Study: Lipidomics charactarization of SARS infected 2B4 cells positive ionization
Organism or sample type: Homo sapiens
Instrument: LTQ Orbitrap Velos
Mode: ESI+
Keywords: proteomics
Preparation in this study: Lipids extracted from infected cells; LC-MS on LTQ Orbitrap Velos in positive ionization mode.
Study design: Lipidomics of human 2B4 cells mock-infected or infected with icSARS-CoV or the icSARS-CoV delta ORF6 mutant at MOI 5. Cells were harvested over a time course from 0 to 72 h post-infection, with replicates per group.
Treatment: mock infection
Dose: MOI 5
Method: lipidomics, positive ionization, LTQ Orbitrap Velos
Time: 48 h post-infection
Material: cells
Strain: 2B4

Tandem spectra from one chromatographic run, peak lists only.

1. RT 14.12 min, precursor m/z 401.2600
mz:
301.1541 300.1689 299.1687 199.0400 201.0257 200.0408
rel. int.:
100 62 29 10 8 7

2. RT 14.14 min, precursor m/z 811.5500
mz:
794.5248 751.5551 793.5955 750.6226 795.1788 749.5625
rel. int.:
100 91 78 21 4 4

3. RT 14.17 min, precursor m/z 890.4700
mz:
779.4677 494.2877 705.4813 495.2639 873.4698 493.2757 739.4849 778.4192 855.5698 704.4166
rel. int.:
100 74 56 54 34 32 27 22 21 21

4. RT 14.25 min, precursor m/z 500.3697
mz:
359.2563 482.2854 483.3232 119.0392 399.2683
rel. int.:
100 45 38 5 3

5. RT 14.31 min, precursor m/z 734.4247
mz:
717.4621 184.0311 716.3870 493.3440 549.3998 699.4238
rel. int.:
100 85 13 8 8 3

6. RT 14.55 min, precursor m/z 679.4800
mz:
662.4607 661.5557 619.4963 663.1105 618.5289
rel. int.:
100 37 20 5 4

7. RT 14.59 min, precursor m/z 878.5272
mz:
271.0330 843.4944 385.0049 499.1203 229.1474 842.6783 860.5670 801.5994 457.3633 861.5457
rel. int.:
100 93 35 23 14 13 11 9 8 7

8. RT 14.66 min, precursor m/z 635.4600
mz:
618.4142 617.5081 575.4445 619.2228 574.4587
rel. int.:
100 74 10 4 3

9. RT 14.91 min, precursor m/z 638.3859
mz:
620.4738 621.4673 578.4003 619.6736 577.4654
rel. int.:
100 54 6 5 4

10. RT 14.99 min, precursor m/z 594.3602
mz:
577.3995 576.3730 559.3940 352.3990 534.3798 265.1471 564.3196
rel. int.:
100 46 11 6 6 6 5

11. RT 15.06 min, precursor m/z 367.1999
mz:
297.1226 261.1459 331.2239 367.2004 269.1275 233.1508 303.2291 339.2057 315.1330
rel. int.:
100 62 61 45 18 17 13 6 4

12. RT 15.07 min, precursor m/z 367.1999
mz:
297.1164 331.1992 349.2390 311.1456 339.2027 348.2861
rel. int.:
100 66 11 6 6 4

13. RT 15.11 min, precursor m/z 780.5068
mz:
763.5468 720.5690 291.1935 235.0576 762.7270 335.2322 719.5670 279.0833 637.3586 247.1589
rel. int.:
100 71 14 11 8 7 7 5 5 3

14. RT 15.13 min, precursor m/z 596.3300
mz:
184.0732
rel. int.:
100

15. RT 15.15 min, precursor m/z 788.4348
mz:
753.4183 677.3849 184.0166 419.1985 603.5494 393.2119 619.3260 754.0621
rel. int.:
100 36 22 9 9 4 3 3

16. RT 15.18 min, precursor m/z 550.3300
mz:
541.5095 533.1564 507.2519 265.1415 445.2416 463.2327 506.2727
rel. int.:
100 92 21 15 4 3 3

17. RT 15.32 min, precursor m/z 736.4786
mz:
719.5099 676.4918 291.1907 235.0625 335.2139 593.3269 279.0934 675.5621 718.6472 720.1517
rel. int.:
100 47 14 11 7 5 5 4 4 3

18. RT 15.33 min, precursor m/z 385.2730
mz:
385.2774 93.0699 119.0854 91.0542 105.0699 131.0853 107.0855 95.0855 145.1011 117.0698
rel. int.:
100 95 75 73 68 64 56 56 47 44

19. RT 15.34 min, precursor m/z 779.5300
mz:
719.5081 762.5071 763.5396 291.2221 235.0809 335.2493 720.1500
rel. int.:
100 62 15 10 7 5 4

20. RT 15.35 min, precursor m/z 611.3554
mz:
593.3995 356.0526 594.9398 594.2153 355.0526 581.3596 555.2577 421.3188 499.1992 596.0339
rel. int.:
100 76 71 54 54 25 25 21 18 17

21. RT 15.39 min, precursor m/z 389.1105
mz:
351.2048 353.2026 352.2085 315.2279 333.1649 371.2921 243.1353 237.1442 333.1358 370.3285
rel. int.:
100 99 35 17 13 11 8 8 7 7

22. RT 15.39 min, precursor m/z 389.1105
mz:
371.2447 333.1718 353.2147 370.2880 315.1786 351.2092 343.2523 361.1985 352.1915 380.4030
rel. int.:
100 53 39 25 25 20 19 16 14 12

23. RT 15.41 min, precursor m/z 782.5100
mz:
765.5546 764.4852 723.5338 292.2117 291.1827 235.0396 335.2316 336.2264 236.0637 279.0672
rel. int.:
100 59 34 28 26 23 13 12 11 10

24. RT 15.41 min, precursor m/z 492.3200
mz:
422.2964 456.3504 455.3444 421.3276 363.2870 364.2890 363.1686 386.3102 380.1635 169.1828
rel. int.:
100 91 71 67 67 61 51 33 33 26

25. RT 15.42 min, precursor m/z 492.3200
mz:
475.2996 421.3073 474.3418 436.2131 422.2802 483.8039 363.2491 455.3786
rel. int.:
100 12 12 8 6 5 4 3

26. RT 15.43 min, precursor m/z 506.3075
mz:
489.3492 488.4033 407.2319 265.1640 408.3088 325.0579 469.3289
rel. int.:
100 17 10 10 4 3 3

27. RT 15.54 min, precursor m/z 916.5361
mz:
899.5778 291.2051 283.0474 335.2274 327.0952 247.1713 317.3264 773.4232 239.0123 371.1023
rel. int.:
100 64 64 31 24 18 12 12 12 9

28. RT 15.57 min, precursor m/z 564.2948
mz:
119.0853 133.0646 367.1704 530.2622 381.3188 481.7845 463.2561 393.3982 95.9038 460.5098
rel. int.:
100 13 10 7 7 6 6 6 5 5

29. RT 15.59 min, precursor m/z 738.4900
mz:
721.5197 720.5093 292.1920 291.1973 235.0751 236.0679 336.2494 293.1931 279.0797 595.3237
rel. int.:
100 22 20 19 18 11 9 9 8 8

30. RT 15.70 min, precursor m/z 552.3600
mz:
534.3566 493.3109 496.2843 535.3139 367.3002 543.4609 509.3347 536.0048 517.3915 495.3005
rel. int.:
100 68 56 38 21 14 12 11 9 9

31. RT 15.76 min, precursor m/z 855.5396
mz:
704.5405 764.5485 528.3884 616.4681 572.4124 484.3571 296.1551 721.4622 748.5562 340.2058
rel. int.:
100 55 45 38 36 35 25 22 21 21

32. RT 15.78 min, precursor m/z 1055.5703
mz:
554.3173 502.2718 413.2391 361.2170 553.6852 1037.8177
rel. int.:
100 76 50 31 4 3

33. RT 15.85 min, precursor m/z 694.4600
mz:
677.4706 292.1877 291.1797 235.0750 293.1981 551.3146 236.0673 336.2393 335.2365 337.2280
rel. int.:
100 16 15 12 11 10 9 8 7 7

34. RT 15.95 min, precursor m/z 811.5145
mz:
660.5233 720.5381 484.3546 572.4543 528.4109 296.1732 440.3481 340.2144 677.4720 471.3067
rel. int.:
100 59 59 47 43 41 30 30 24 24

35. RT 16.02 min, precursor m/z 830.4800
mz:
812.4575 813.4869 291.1737 285.0276 283.0182 335.2200 292.1774 247.1522 336.2117 687.3643
rel. int.:
100 96 76 50 42 40 31 21 18 18

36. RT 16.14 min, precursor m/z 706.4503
mz:
689.4371 671.4587 617.4471 184.0102 690.0398 688.5540
rel. int.:
100 59 10 4 3 3

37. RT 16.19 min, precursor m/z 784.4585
mz:
151.0153 247.2050 291.2312 121.0646 147.0801 165.0907 184.0729 149.0958 133.0855 107.0258
rel. int.:
100 31 16 15 10 7 5 5 4 4

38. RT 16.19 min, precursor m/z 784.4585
mz:
767.4609 291.1856 283.0360 335.2109 641.3145 327.0374 247.1589 194.9667 238.9915 317.1965
rel. int.:
100 89 77 46 31 26 22 14 14 13

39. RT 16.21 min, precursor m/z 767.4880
mz:
616.4443 528.3865 676.4984 440.3379 296.1640 484.3684 471.3207 340.2209 633.4037 384.2370
rel. int.:
100 57 57 54 47 45 38 35 24 24

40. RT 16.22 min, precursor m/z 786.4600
mz:
769.4874 291.1950 768.4637 285.0433 335.2262 184.0106 643.3133 283.0529 292.1828 247.1706
rel. int.:
100 80 68 55 45 38 31 29 23 18

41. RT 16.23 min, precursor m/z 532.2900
mz:
391.2754 390.3004 389.3196 486.3990 487.4001 360.2403 391.9230
rel. int.:
100 84 29 17 4 4 4

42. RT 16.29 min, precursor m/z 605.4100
mz:
588.4166 587.4346 461.2365 291.2060 235.0785 462.2478 335.2273 292.2030 279.0921 336.2478
rel. int.:
100 73 36 29 28 20 20 13 12 10

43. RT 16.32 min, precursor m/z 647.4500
mz:
630.4548 587.4379 631.4319 291.1846 505.2616 235.0719 335.2205 629.5574 279.1202 247.1880
rel. int.:
100 70 38 18 15 13 11 7 7 3

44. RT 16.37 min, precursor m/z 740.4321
mz:
723.4627 291.2067 283.0468 335.2288 597.2997 327.0696 247.1647 195.0084 239.0205 150.9557
rel. int.:
100 69 59 40 35 20 18 13 13 11

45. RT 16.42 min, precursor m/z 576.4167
mz:
533.2223 558.3839 559.3740 531.4351 520.3777 461.3148 530.2852 435.2139 405.3372 541.2479
rel. int.:
100 90 78 50 33 31 25 20 15 15

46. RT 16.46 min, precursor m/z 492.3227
mz:
475.3367 483.9137 436.2506 474.4979 421.2270 422.3059 435.2407
rel. int.:
100 39 21 11 4 4 4

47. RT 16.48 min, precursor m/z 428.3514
mz:
355.1018 299.0017 382.2217 411.2503 397.3157 410.2230 242.9981 271.1070 353.9907 210.1467
rel. int.:
100 98 82 51 42 37 17 15 13 12

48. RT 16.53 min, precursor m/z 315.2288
mz:
209.0685 165.0475 297.1779 133.0354 245.1353 117.0268 177.0593 187.0966 259.1123 227.1099
rel. int.:
100 57 50 49 37 36 18 18 16 15

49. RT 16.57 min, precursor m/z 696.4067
mz:
679.4138 291.1826 553.2617 283.0321 335.2010 150.9366 327.0644 247.1715 194.9839 239.0093
rel. int.:
100 74 73 62 38 35 23 15 15 13

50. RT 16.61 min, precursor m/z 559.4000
mz:
542.3973 499.3718 418.2849 416.2747 541.4935
rel. int.:
100 18 10 4 3

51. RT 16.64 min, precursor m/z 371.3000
mz:
354.2485 228.1117 227.1039 353.3708 355.0704 315.1631
rel. int.:
100 50 41 16 14 6

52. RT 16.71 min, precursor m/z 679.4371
mz:
528.3943 662.4389 296.1504 440.3307 471.3506 588.4238 515.3056 340.1908 427.2900 384.2361
rel. int.:
100 61 54 53 36 36 33 32 29 25

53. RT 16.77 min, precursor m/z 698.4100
mz:
153.0124 247.2049 121.0648 151.0153 291.2305 147.0797 165.0901 152.0186 153.0476 135.0803
rel. int.:
100 29 24 21 16 11 9 6 4 4

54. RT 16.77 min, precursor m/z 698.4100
mz:
681.3724 291.2192 555.2483 285.0502 152.9765 335.2161 329.0941 247.1674 241.0281 292.2352
rel. int.:
100 58 53 42 31 27 17 12 8 8

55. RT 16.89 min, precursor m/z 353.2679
mz:
227.0951 297.1413 335.2436 291.2178 315.2126 336.3195 309.2987 325.2745 279.1481 317.2549
rel. int.:
100 54 43 26 14 8 6 6 6 6

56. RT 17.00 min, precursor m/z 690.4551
mz:
672.3301 673.4293 184.0319 617.4076 587.4125 655.5331 631.3220 305.2823 505.3451 599.4540
rel. int.:
100 76 46 40 39 28 19 16 15 15

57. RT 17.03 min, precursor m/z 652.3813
mz:
509.1964 635.3664 291.1916 283.0406 150.9568 335.2196 327.0374 209.0952 259.1176 165.0231
rel. int.:
100 88 60 56 44 41 24 17 14 13

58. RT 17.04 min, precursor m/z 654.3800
mz:
511.2262 637.3612 597.3329 636.3784 291.1542 598.3622 285.0289 335.2049 259.1191 510.2279
rel. int.:
100 89 78 63 61 47 46 44 44 43

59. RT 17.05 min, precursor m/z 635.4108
mz:
484.3804 618.4406 471.3297 617.4368 296.1815 340.2387 441.3417 544.4256 427.3494 396.3178
rel. int.:
100 85 70 67 53 42 39 36 33 29

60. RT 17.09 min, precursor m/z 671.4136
mz:
615.3727 653.4103 259.0991 379.2004 633.3610 635.4227 654.2856 237.0346 323.1204 293.1326
rel. int.:
100 89 24 19 18 12 12 9 7 6
